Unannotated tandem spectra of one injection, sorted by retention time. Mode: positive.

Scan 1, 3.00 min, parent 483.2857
183.1466 : 940 | 211.1427 : 1361 | 215.1375 : 9999 | 216.1406 : 1482 | 308.1952 : 689 | 316.1861 : 887 | 409.2379 : 413

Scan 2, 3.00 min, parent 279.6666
120.0810 : 9999 | 166.0858 : 8036 | 167.1155 : 965 | 171.1495 : 4314 | 172.1514 : 872 | 182.1172 : 1798 | 183.1284 : 1131 | 197.1266 : 2330 | 199.1431 : 6166 | 263.1393 : 1791

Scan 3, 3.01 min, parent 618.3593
211.1430 : 3095 | 244.1280 : 2859 | 245.1328 : 3359 | 247.1511 : 2160 | 273.1336 : 5839 | 293.1615 : 3213 | 341.1779 : 4228 | 360.1923 : 2617 | 616.3464 : 3357 | 618.3600 : 9999

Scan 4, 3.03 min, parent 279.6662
120.0814 : 9999 | 121.0802 : 3706 | 144.0752 : 1614 | 166.0851 : 6528 | 171.1454 : 2355 | 184.1172 : 988 | 196.1249 : 988 | 199.1377 : 1904 | 263.1354 : 3327 | 264.1407 : 930

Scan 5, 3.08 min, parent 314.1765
120.0754 : 1422 | 132.1047 : 1341 | 217.1314 : 9198 | 218.1344 : 1701 | 229.1530 : 2376 | 230.1546 : 945 | 233.0861 : 972 | 245.1278 : 9999 | 246.1315 : 1269 | 302.1535 : 2278

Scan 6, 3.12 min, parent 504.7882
183.1438 : 1102 | 229.1204 : 1393 | 229.1508 : 9999 | 230.1171 : 2425 | 230.1569 : 1887 | 231.1730 : 864 | 279.1185 : 749 | 339.1913 : 749 | 360.1916 : 970 | 503.2824 : 1490

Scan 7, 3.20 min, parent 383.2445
116.0714 : 1272 | 147.0741 : 1487 | 169.1334 : 1737 | 185.1631 : 3996 | 209.1021 : 1675 | 211.1406 : 1070 | 213.1589 : 2883 | 229.1577 : 2279 | 244.1278 : 9999 | 310.2084 : 1404

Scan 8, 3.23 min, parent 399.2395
86.0910 : 2368 | 116.0660 : 3071 | 118.0854 : 9999 | 197.1279 : 5781 | 198.1218 : 1969 | 226.1136 : 4982 | 227.1095 : 1559 | 229.1481 : 3117 | 230.1097 : 7104 | 231.1687 : 2531

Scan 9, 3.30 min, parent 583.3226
116.0708 : 7533 | 229.1519 : 9999 | 230.1118 : 3423 | 230.1546 : 3471 | 244.1241 : 2719 | 245.0795 : 2176 | 245.1141 : 3152 | 246.1165 : 2143 | 326.2054 : 3903 | 580.3103 : 2993

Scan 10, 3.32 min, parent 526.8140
157.1328 : 1094 | 183.1443 : 1598 | 185.1262 : 4326 | 185.1640 : 1518 | 213.1594 : 1644 | 229.1525 : 9999 | 245.1846 : 1677 | 284.1924 : 3930 | 397.2776 : 2500 | 526.8119 : 1174

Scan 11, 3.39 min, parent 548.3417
213.0843 : 1008 | 217.1325 : 1027 | 229.1535 : 986 | 230.1129 : 9999 | 231.0959 : 2275 | 235.1410 : 1352 | 245.1253 : 1022 | 263.1383 : 1760 | 337.2180 : 1500 | 365.2205 : 1084

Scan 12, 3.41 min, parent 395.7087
116.0688 : 2108 | 166.0578 : 2162 | 220.1113 : 1462 | 229.1536 : 9999 | 230.1557 : 1380 | 233.1345 : 1820 | 237.1337 : 2448 | 247.1417 : 2116 | 261.1225 : 1560 | 350.2083 : 2135

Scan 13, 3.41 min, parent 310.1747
137.1051 : 9999 | 165.1048 : 9522 | 166.0844 : 5332 | 175.1459 : 4855 | 183.1361 : 7425 | 201.1193 : 5524 | 217.0720 : 5332 | 235.1466 : 5998 | 247.1154 : 4761 | 264.1582 : 5998

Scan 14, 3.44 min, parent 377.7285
116.0708 : 1739 | 169.1355 : 1936 | 183.1469 : 2212 | 197.1277 : 1543 | 229.1500 : 9999 | 263.1330 : 2141 | 282.1886 : 2961 | 296.1940 : 3415 | 360.1941 : 1712 | 376.2202 : 1561

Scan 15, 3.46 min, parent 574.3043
116.0705 : 9999 | 187.1065 : 6381 | 195.1112 : 1442 | 211.1420 : 1235 | 215.1008 : 1716 | 215.1356 : 2207 | 229.1544 : 4355 | 244.1254 : 1697 | 245.1141 : 1534 | 251.1503 : 1130

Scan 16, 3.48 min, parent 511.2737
116.0689 : 2269 | 171.1476 : 1597 | 199.1434 : 1438 | 215.1398 : 1503 | 229.1500 : 1189 | 245.1120 : 9999 | 283.1259 : 2497 | 342.1779 : 1306 | 396.2126 : 2208 | 511.2773 : 1241

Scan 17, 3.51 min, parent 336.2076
86.0965 : 4497 | 120.0806 : 9999 | 132.1010 : 9467 | 171.1471 : 7055 | 199.1432 : 3654 | 217.1322 : 1863 | 245.1304 : 1590 | 279.1700 : 1849 | 296.1938 : 2126 | 314.1854 : 2676

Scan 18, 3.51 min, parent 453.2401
118.0851 : 8368 | 215.1404 : 6991 | 217.1337 : 8061 | 219.1479 : 8510 | 227.0984 : 9999 | 229.1081 : 4577 | 245.1283 : 5786 | 247.1413 : 9267 | 318.1755 : 4157 | 344.1674 : 5869

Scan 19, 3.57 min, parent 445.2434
136.0735 : 3242 | 173.1299 : 4130 | 217.1367 : 3391 | 229.1519 : 9999 | 235.1424 : 9330 | 245.1284 : 5815 | 263.1380 : 9589 | 264.1335 : 2400 | 286.1738 : 4174 | 383.2234 : 9486

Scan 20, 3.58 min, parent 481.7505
116.0720 : 5712 | 120.0827 : 9999 | 223.1021 : 8500 | 227.1056 : 6225 | 229.1511 : 9657 | 244.1293 : 7856 | 247.1265 : 4729 | 326.2050 : 4829 | 479.2579 : 4829 | 480.2173 : 3945

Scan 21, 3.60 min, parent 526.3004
116.0673 : 2861 | 171.0903 : 4843 | 215.1364 : 6279 | 227.1475 : 3835 | 229.1526 : 6450 | 312.1677 : 5175 | 395.2208 : 1991 | 396.2296 : 1817 | 413.2084 : 2121 | 526.2969 : 9999

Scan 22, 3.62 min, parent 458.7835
116.0701 : 439 | 183.0957 : 430 | 200.1349 : 456 | 229.0994 : 1197 | 229.1530 : 9999 | 230.1557 : 1633 | 233.1378 : 787 | 251.1513 : 594 | 365.1931 : 1279 | 366.1882 : 489

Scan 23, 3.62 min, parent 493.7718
116.0704 : 9999 | 136.0713 : 896 | 229.1520 : 3464 | 235.1409 : 1039 | 245.1239 : 1880 | 252.1307 : 1665 | 263.1377 : 2727 | 337.2203 : 920 | 480.2805 : 1039 | 492.2572 : 904

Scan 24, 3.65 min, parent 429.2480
171.0881 : 1938 | 215.1392 : 1534 | 227.1473 : 2423 | 229.1520 : 9999 | 230.1538 : 2099 | 296.1049 : 1588 | 298.1695 : 3728 | 299.1033 : 4846 | 316.1645 : 2301 | 429.2474 : 6108

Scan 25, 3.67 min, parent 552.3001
116.0690 : 3005 | 120.0831 : 3808 | 183.1427 : 2345 | 229.1542 : 9999 | 230.1119 : 4987 | 245.1148 : 3574 | 263.1423 : 2798 | 270.1229 : 2357 | 326.2059 : 8935 | 552.3029 : 4353

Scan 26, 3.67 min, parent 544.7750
116.0704 : 9999 | 211.1023 : 2020 | 215.1365 : 1424 | 229.1511 : 7348 | 233.1270 : 1716 | 244.1258 : 2450 | 325.1505 : 1698 | 342.1704 : 1615 | 453.2092 : 1406 | 454.2094 : 1656

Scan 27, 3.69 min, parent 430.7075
116.0558 : 2949 | 148.0587 : 6196 | 180.1031 : 3718 | 229.1518 : 9999 | 234.1902 : 3376 | 236.1425 : 3120 | 244.1256 : 5727 | 247.1328 : 3161 | 263.1405 : 3589 | 310.1629 : 3205

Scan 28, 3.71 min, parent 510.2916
116.0725 : 3835 | 211.1418 : 2678 | 229.1566 : 3354 | 245.1187 : 3222 | 282.1451 : 9999 | 283.1585 : 2976 | 326.2075 : 3288 | 395.2235 : 9750 | 396.2326 : 2380 | 510.2883 : 2976

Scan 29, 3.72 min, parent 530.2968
116.0682 : 1477 | 155.0840 : 1348 | 169.1350 : 1078 | 215.1366 : 1537 | 217.1333 : 1577 | 229.1526 : 9999 | 230.1572 : 2206 | 281.1101 : 1117 | 328.2180 : 968 | 530.2932 : 4440

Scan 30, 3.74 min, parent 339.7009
116.0700 : 9999 | 117.0751 : 509 | 185.1052 : 750 | 186.1079 : 642 | 195.0933 : 501 | 212.1158 : 6113 | 213.1189 : 584 | 223.0955 : 527 | 325.1985 : 2450 | 326.2028 : 682

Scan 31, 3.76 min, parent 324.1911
148.0320 : 2850 | 151.1196 : 4099 | 175.1298 : 4398 | 179.1165 : 9999 | 192.1274 : 2649 | 199.1043 : 3249 | 200.0958 : 3499 | 207.1137 : 7849 | 278.1921 : 3300 | 280.1460 : 2649

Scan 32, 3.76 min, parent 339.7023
116.0682 : 9999 | 157.0821 : 1354 | 169.0770 : 687 | 179.1172 : 769 | 185.1065 : 1056 | 195.0890 : 810 | 212.1190 : 5580 | 240.1114 : 738 | 325.1300 : 790 | 325.1967 : 3076

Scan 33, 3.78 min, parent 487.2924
84.0678 : 4802 | 116.0680 : 9999 | 155.0855 : 5130 | 159.0806 : 5000 | 181.1013 : 4671 | 215.1397 : 5526 | 223.0754 : 4671 | 229.1382 : 6185 | 263.1039 : 5526 | 293.1725 : 5063

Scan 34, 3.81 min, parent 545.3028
116.0704 : 8715 | 197.1249 : 3127 | 200.1374 : 3667 | 211.1079 : 2464 | 229.1286 : 2605 | 229.1547 : 9999 | 244.1283 : 3025 | 286.1766 : 2424 | 383.2300 : 4409 | 473.2762 : 4328

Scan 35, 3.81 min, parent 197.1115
98.0631 : 7502 | 123.0781 : 4074 | 149.1087 : 4074 | 150.1029 : 9999 | 153.0715 : 4814 | 153.1135 : 5555 | 164.0828 : 3796 | 169.1288 : 7502

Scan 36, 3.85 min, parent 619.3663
227.1050 : 4091 | 229.1596 : 4006 | 230.1181 : 3276 | 244.1340 : 4077 | 245.1149 : 7011 | 312.2262 : 4877 | 326.2087 : 3532 | 342.1718 : 4521 | 344.1829 : 9999 | 583.3180 : 3847

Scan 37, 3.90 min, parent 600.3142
116.0652 : 2414 | 183.1484 : 2629 | 229.1556 : 5600 | 247.1171 : 9999 | 263.1320 : 2724 | 275.1110 : 4194 | 360.1901 : 4699 | 372.1665 : 2585 | 485.2439 : 4924 | 600.3185 : 3059

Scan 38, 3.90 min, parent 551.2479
110.0727 : 3305 | 195.1142 : 3418 | 229.1524 : 5141 | 230.1105 : 9999 | 230.1517 : 3869 | 245.1142 : 3701 | 263.1358 : 2993 | 325.1412 : 3134 | 326.2034 : 3305 | 551.2428 : 7402

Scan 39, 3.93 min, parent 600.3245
201.1348 : 4243 | 211.1312 : 4040 | 229.1481 : 7729 | 247.1216 : 9999 | 263.1462 : 3989 | 326.1787 : 8485 | 344.1760 : 6415 | 360.1945 : 5253 | 485.2587 : 8534 | 598.3391 : 4140

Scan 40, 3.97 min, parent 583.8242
213.1548 : 4663 | 227.0953 : 3239 | 229.1497 : 2878 | 230.1140 : 2597 | 241.1527 : 4052 | 246.1344 : 2707 | 342.1817 : 2612 | 344.1792 : 9999 | 345.1853 : 2676 | 360.1914 : 7743

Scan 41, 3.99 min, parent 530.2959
116.0658 : 1180 | 155.0771 : 2334 | 215.1402 : 1316 | 227.1147 : 1262 | 229.1509 : 9999 | 230.1573 : 1126 | 255.1168 : 2401 | 325.1640 : 1411 | 380.1666 : 1180 | 530.2946 : 6796

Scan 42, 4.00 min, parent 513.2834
120.0728 : 2846 | 227.1223 : 2654 | 229.1175 : 2491 | 229.1459 : 2881 | 245.1112 : 9999 | 255.1151 : 4238 | 273.1162 : 2685 | 358.1982 : 4045 | 416.1763 : 5307 | 511.2466 : 2783

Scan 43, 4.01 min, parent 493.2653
177.0832 : 1727 | 194.1178 : 5620 | 195.1146 : 2312 | 215.1375 : 1800 | 223.1427 : 9999 | 229.1571 : 1727 | 244.1367 : 1703 | 269.1005 : 1922 | 269.1526 : 3066 | 279.1313 : 5449

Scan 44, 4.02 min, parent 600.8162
215.1377 : 2209 | 229.1561 : 9999 | 230.1617 : 3112 | 245.1321 : 3039 | 246.1072 : 1971 | 263.1332 : 2732 | 302.1396 : 2494 | 314.2055 : 1996 | 383.2166 : 3183 | 411.2178 : 3801

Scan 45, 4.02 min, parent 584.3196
211.1391 : 8500 | 230.1095 : 4282 | 231.1213 : 9052 | 259.1107 : 8378 | 260.1165 : 4035 | 326.2023 : 9999 | 344.1811 : 5258 | 360.1843 : 3701 | 361.1998 : 4189 | 469.2458 : 3486

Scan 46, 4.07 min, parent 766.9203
169.1321 : 3642 | 199.1109 : 4035 | 217.1315 : 4821 | 229.1536 : 9999 | 327.1941 : 3857 | 342.1746 : 3786 | 344.1788 : 9643 | 583.3287 : 8036 | 584.3098 : 4963 | 607.3425 : 6747

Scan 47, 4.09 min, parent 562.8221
116.0689 : 3986 | 171.1486 : 3127 | 195.0918 : 1643 | 217.1243 : 1883 | 218.1320 : 1583 | 227.1056 : 2464 | 229.1528 : 9999 | 244.1335 : 2104 | 344.1781 : 8637 | 455.2662 : 2585

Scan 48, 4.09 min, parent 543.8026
116.0716 : 9999 | 215.1401 : 1023 | 218.0878 : 1207 | 223.1550 : 912 | 229.1190 : 1216 | 229.1513 : 2820 | 245.1012 : 1152 | 245.1250 : 1327 | 261.1258 : 866 | 269.1052 : 848

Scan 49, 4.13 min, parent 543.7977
116.0695 : 9999 | 189.1182 : 887 | 211.1436 : 777 | 229.1523 : 4340 | 233.1342 : 860 | 245.1299 : 949 | 261.1283 : 1197 | 337.2209 : 640 | 392.1675 : 1066 | 414.1670 : 743

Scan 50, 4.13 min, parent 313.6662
116.0712 : 7768 | 178.0611 : 1849 | 183.1429 : 1262 | 188.0477 : 1014 | 206.0556 : 2446 | 207.0537 : 1610 | 231.0846 : 929 | 273.1321 : 9999 | 274.1387 : 1385 | 301.1262 : 6332

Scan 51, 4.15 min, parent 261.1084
86.0969 : 1815 | 113.0753 : 1986 | 203.1065 : 1883 | 216.1337 : 1335 | 219.0962 : 1883 | 261.1063 : 9999

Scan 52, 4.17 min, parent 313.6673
116.0693 : 8168 | 183.1461 : 1203 | 200.1631 : 1077 | 206.0584 : 2047 | 273.1322 : 9999 | 274.1041 : 989 | 277.2160 : 1494 | 295.2032 : 1086 | 301.1299 : 3908 | 302.1342 : 1804

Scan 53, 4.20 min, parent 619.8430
229.1483 : 9999 | 244.1288 : 5180 | 245.1241 : 3042 | 282.1464 : 2451 | 289.9159 : 2817 | 326.2114 : 3774 | 341.1656 : 3042 | 342.1800 : 2761 | 539.9996 : 2649 | 618.3143 : 5605

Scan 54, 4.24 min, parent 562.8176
118.0876 : 4152 | 171.1505 : 6093 | 227.1002 : 4397 | 229.1528 : 3513 | 236.1440 : 3293 | 342.1879 : 4274 | 344.1756 : 9999 | 345.1813 : 5429 | 455.2634 : 3095 | 472.2768 : 3610

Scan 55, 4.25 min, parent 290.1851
80.9524 : 2123 | 106.0497 : 1835 | 110.0675 : 5898 | 116.0703 : 9999 | 124.0856 : 2337 | 174.0616 : 1798 | 178.1250 : 1079 | 206.1593 : 2265 | 251.1502 : 5141 | 274.0962 : 1583

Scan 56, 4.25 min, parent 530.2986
116.0703 : 1687 | 196.0742 : 1853 | 204.0219 : 1662 | 217.1322 : 2162 | 229.1530 : 9999 | 230.1556 : 2470 | 231.1475 : 1828 | 302.1346 : 2375 | 328.2344 : 1876 | 530.2935 : 4868

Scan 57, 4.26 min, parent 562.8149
118.0850 : 2766 | 171.1486 : 4336 | 189.1234 : 2418 | 199.1409 : 3093 | 227.1013 : 2832 | 229.1505 : 4858 | 245.1242 : 2265 | 326.1697 : 2048 | 344.1778 : 9999 | 345.1842 : 2113

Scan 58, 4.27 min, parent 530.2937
116.0728 : 1474 | 155.0794 : 1273 | 183.1374 : 1333 | 198.0908 : 1474 | 229.1490 : 9999 | 230.1557 : 1899 | 243.1519 : 2181 | 284.1383 : 2566 | 302.1547 : 3049 | 530.2985 : 6991

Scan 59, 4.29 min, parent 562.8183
116.0744 : 5986 | 118.0890 : 5751 | 171.1517 : 3977 | 172.1506 : 5829 | 199.1088 : 3745 | 199.1445 : 6718 | 227.1002 : 4091 | 247.1309 : 3513 | 344.1800 : 9999 | 455.2698 : 3552

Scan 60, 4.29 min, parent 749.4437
183.1460 : 1722 | 219.1468 : 1947 | 227.1111 : 3708 | 245.1140 : 1629 | 247.1422 : 8676 | 284.1936 : 2583 | 360.2378 : 1761 | 361.2153 : 1669 | 423.2351 : 9999 | 424.2351 : 3073

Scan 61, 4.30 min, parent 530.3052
120.0789 : 3066 | 154.1164 : 1758 | 166.0862 : 5292 | 229.1543 : 9999 | 264.1299 : 2480 | 264.1570 : 2090 | 301.1316 : 1660 | 344.1731 : 1933 | 419.1790 : 1543 | 530.3080 : 5761

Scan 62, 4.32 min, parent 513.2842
118.0868 : 2472 | 133.0886 : 2102 | 171.1481 : 2046 | 199.1447 : 2301 | 227.1192 : 2358 | 229.1461 : 3352 | 245.1113 : 9999 | 246.1172 : 2358 | 326.1661 : 2016 | 344.1910 : 2756

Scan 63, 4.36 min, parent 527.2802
200.0688 : 3803 | 229.1517 : 9999 | 230.1609 : 1661 | 245.1193 : 1225 | 271.1551 : 1141 | 273.1332 : 1450 | 277.2159 : 1352 | 299.1420 : 5112 | 300.1417 : 2549 | 412.6909 : 1394

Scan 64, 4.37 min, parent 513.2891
116.0677 : 3156 | 171.1519 : 5331 | 199.1446 : 5024 | 219.0958 : 4267 | 230.1523 : 3466 | 245.1108 : 9999 | 267.1214 : 4221 | 268.1115 : 4577 | 285.1253 : 5288 | 342.1727 : 4311

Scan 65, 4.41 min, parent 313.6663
86.0988 : 739 | 116.0701 : 9999 | 117.0688 : 895 | 183.1477 : 908 | 188.0467 : 889 | 206.0580 : 1278 | 211.1424 : 823 | 231.1208 : 635 | 273.1334 : 5776 | 301.1252 : 3112

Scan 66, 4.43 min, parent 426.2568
116.0706 : 4443 | 211.1206 : 1944 | 215.1369 : 9999 | 249.1950 : 1944 | 258.0429 : 2568 | 263.0600 : 2118 | 309.1784 : 4792 | 362.2534 : 2084 | 395.1511 : 2153 | 426.2616 : 2812

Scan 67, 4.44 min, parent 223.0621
98.0611 : 1139 | 109.0967 : 1614 | 133.0647 : 2309 | 163.1193 : 1202 | 195.1844 : 1804 | 201.1370 : 1898 | 207.0100 : 1550 | 218.9548 : 1518 | 219.0934 : 1171 | 223.0625 : 9999

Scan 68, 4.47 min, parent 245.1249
86.0941 : 2018 | 98.0594 : 817 | 120.0826 : 870 | 169.0927 : 1165 | 170.1534 : 1478 | 181.0977 : 1183 | 195.9094 : 1113 | 243.1496 : 974 | 245.1228 : 9999

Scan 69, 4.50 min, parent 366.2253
116.0712 : 9999 | 120.0772 : 973 | 130.0662 : 1048 | 167.0446 : 973 | 195.1433 : 992 | 254.0961 : 1067 | 255.1167 : 992 | 284.1215 : 1442 | 321.1050 : 1011 | 359.0691 : 973

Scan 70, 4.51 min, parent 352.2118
93.0352 : 1656 | 183.1483 : 1503 | 197.1494 : 2514 | 251.1644 : 1778 | 261.1036 : 1656 | 263.1689 : 2239 | 288.1797 : 1565 | 306.2078 : 1533 | 319.1677 : 1626 | 352.2076 : 9999

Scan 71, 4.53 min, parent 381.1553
105.0330 : 9999 | 106.0335 : 3308 | 171.1061 : 4114 | 217.1429 : 3628 | 231.1179 : 5242 | 232.1157 : 3104 | 268.0027 : 2380 | 273.1229 : 2380 | 301.1251 : 3791 | 360.1541 : 2541

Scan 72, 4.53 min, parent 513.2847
141.0898 : 2395 | 177.1125 : 2851 | 207.1125 : 2395 | 215.1347 : 3308 | 217.1151 : 2700 | 229.1535 : 2812 | 245.1122 : 9999 | 295.1676 : 2472 | 342.1818 : 4296 | 455.2594 : 3383

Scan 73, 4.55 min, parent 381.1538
118.0552 : 1162 | 178.0687 : 1125 | 188.0392 : 1144 | 206.0541 : 3174 | 239.1094 : 1273 | 273.1385 : 2362 | 274.1333 : 1587 | 296.1175 : 1162 | 319.0461 : 1199 | 381.1582 : 9999

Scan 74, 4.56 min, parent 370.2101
178.0641 : 1282 | 186.1026 : 1115 | 188.0447 : 1365 | 206.0511 : 2912 | 211.1369 : 1548 | 229.1530 : 6869 | 270.9111 : 1164 | 273.1332 : 9999 | 301.1288 : 4526 | 305.6702 : 1731

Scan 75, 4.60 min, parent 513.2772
182.0746 : 1891 | 189.0401 : 2036 | 229.1414 : 2617 | 245.1124 : 9999 | 264.0770 : 1964 | 273.1219 : 1745 | 373.1709 : 3635 | 393.2162 : 2291 | 396.2742 : 1891 | 398.2079 : 1927

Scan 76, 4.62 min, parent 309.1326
77.0259 : 1288 | 116.0712 : 1437 | 125.9868 : 1317 | 147.0365 : 1496 | 181.1229 : 1496 | 239.1012 : 1288 | 243.0795 : 1348 | 245.1937 : 2275 | 279.1115 : 1496 | 309.1292 : 9999

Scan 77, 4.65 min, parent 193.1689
98.0920 : 2157 | 123.0965 : 1575 | 149.1207 : 1808 | 151.0849 : 1457 | 151.1235 : 1399 | 177.1015 : 1545 | 193.1667 : 9999

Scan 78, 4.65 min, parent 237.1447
153.1137 : 2148 | 181.0442 : 1875 | 213.9701 : 2773 | 237.1441 : 9999

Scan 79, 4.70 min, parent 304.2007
84.9597 : 756 | 132.1003 : 1089 | 136.0751 : 685 | 191.1868 : 756 | 213.1705 : 685 | 245.0867 : 1001 | 249.1821 : 843 | 267.2616 : 809 | 277.1023 : 580 | 304.1969 : 9999

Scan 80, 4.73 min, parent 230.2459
151.0722 : 1765 | 181.0954 : 6352 | 182.1029 : 1442 | 212.2360 : 1177 | 230.2441 : 9999

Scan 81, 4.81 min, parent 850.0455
175.9826 : 1028 | 244.1265 : 1178 | 310.1647 : 940 | 543.9810 : 965 | 655.9833 : 1128 | 807.7753 : 1103 | 807.9958 : 9999 | 808.9311 : 977 | 808.9973 : 1716 | 850.0443 : 5478

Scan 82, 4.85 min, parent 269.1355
130.0638 : 340 | 192.9837 : 377 | 211.1143 : 281 | 211.1372 : 1057 | 223.1229 : 392 | 235.1698 : 273 | 249.1926 : 288 | 250.1719 : 340 | 251.1930 : 532 | 269.1330 : 9999

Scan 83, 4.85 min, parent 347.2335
110.0564 : 1695 | 151.1488 : 1979 | 200.1343 : 2049 | 200.1651 : 9999 | 220.1022 : 2085 | 233.1257 : 1484 | 247.1362 : 1449 | 257.0693 : 1766 | 287.1668 : 1908 | 288.0438 : 2438

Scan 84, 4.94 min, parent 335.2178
86.0965 : 1542 | 91.0584 : 1589 | 194.1163 : 1121 | 205.1597 : 1215 | 229.1381 : 1449 | 242.1866 : 1191 | 333.1254 : 1238 | 333.1627 : 1168 | 333.2758 : 888 | 335.2163 : 9999

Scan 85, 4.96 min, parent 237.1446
163.0785 : 693 | 210.9359 : 712 | 213.9189 : 1022 | 219.0722 : 1003 | 219.1722 : 712 | 231.1365 : 475 | 235.1088 : 547 | 237.1451 : 9999

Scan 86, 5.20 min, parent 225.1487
133.0257 : 1080 | 181.0113 : 1407 | 207.1307 : 1256 | 207.1619 : 854 | 225.1470 : 9999

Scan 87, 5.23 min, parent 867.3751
205.0662 : 1463 | 344.1771 : 1616 | 369.2366 : 1555 | 389.2217 : 2408 | 453.1707 : 9999 | 454.1332 : 2347 | 454.1750 : 4726 | 455.1693 : 3750 | 664.2595 : 2073 | 731.3441 : 1920

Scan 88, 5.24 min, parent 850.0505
231.9604 : 917 | 317.9366 : 1412 | 328.9591 : 929 | 401.0839 : 904 | 437.1845 : 3357 | 543.9522 : 967 | 563.9415 : 1066 | 807.9985 : 9999 | 809.0130 : 1698 | 850.0472 : 4375

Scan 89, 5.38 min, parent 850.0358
297.9355 : 714 | 321.9327 : 796 | 359.9402 : 898 | 420.9722 : 633 | 563.9695 : 776 | 675.9727 : 1551 | 807.9166 : 684 | 808.0041 : 9999 | 808.9970 : 1428 | 850.0433 : 4101

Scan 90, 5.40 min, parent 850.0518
227.9121 : 1080 | 233.1247 : 1033 | 319.9348 : 1346 | 543.9677 : 1877 | 655.9819 : 1283 | 675.9722 : 3051 | 676.9728 : 1611 | 807.9999 : 9999 | 809.0131 : 2566 | 850.0522 : 4414

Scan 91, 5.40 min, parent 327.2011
88.0165 : 1918 | 163.1241 : 1981 | 171.0920 : 1730 | 181.0482 : 1572 | 187.1250 : 2358 | 244.1090 : 1981 | 244.1413 : 1792 | 305.0406 : 2326 | 309.2136 : 1540 | 327.2016 : 9999

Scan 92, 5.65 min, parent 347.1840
113.0548 : 1085 | 129.1004 : 1182 | 167.1831 : 1318 | 179.1412 : 911 | 219.1123 : 853 | 229.1488 : 1124 | 248.1037 : 1047 | 251.1379 : 1027 | 303.2147 : 892 | 347.1820 : 9999

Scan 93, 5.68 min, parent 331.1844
113.0162 : 1258 | 173.1279 : 1561 | 192.9625 : 911 | 215.1269 : 607 | 276.1461 : 325 | 283.0459 : 846 | 311.1859 : 825 | 320.1363 : 1063 | 331.1872 : 9999

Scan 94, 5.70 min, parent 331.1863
159.0392 : 444 | 195.1088 : 395 | 203.1299 : 444 | 249.1795 : 355 | 276.1593 : 2261 | 277.1595 : 464 | 284.1967 : 395 | 313.2458 : 395 | 329.1946 : 375 | 331.1850 : 9999

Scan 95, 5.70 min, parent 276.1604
112.9712 : 1163 | 202.1196 : 1205 | 234.1241 : 1543 | 238.2231 : 1247 | 246.1159 : 1120 | 260.1179 : 1332 | 261.1253 : 1184 | 263.1425 : 1036 | 274.2814 : 1543 | 276.1587 : 9999

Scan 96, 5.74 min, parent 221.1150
95.0882 : 911 | 111.1196 : 1495 | 137.0637 : 257 | 147.0216 : 1168 | 165.0524 : 280 | 165.0687 : 257 | 192.9817 : 958 | 193.1021 : 654 | 221.1128 : 9999

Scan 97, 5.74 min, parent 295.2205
175.1077 : 1400 | 194.1221 : 1600 | 203.1049 : 2234 | 221.1134 : 9999 | 222.1167 : 4567 | 223.1219 : 2234 | 233.1140 : 1500 | 249.2251 : 1500 | 277.1758 : 5165 | 277.2333 : 1433

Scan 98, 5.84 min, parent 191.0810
105.0727 : 6664 | 189.0661 : 9999

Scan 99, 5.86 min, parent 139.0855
94.0661 : 1606 | 121.0212 : 2303 | 121.0521 : 1030 | 121.0771 : 1697 | 139.0826 : 9999

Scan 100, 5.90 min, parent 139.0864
106.1241 : 588 | 109.0767 : 1606 | 121.0510 : 453 | 121.0965 : 543 | 122.0826 : 1426 | 139.0886 : 9999

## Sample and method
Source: Staphylococcus saprophyticus
Acquired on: maXis
This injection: material: bacterial culture supernatant extract; extract: methanol; medium: Tryptic Soy Broth; setting: healthy human skin isolate
Project: Staphylococcus healthy skin isolates
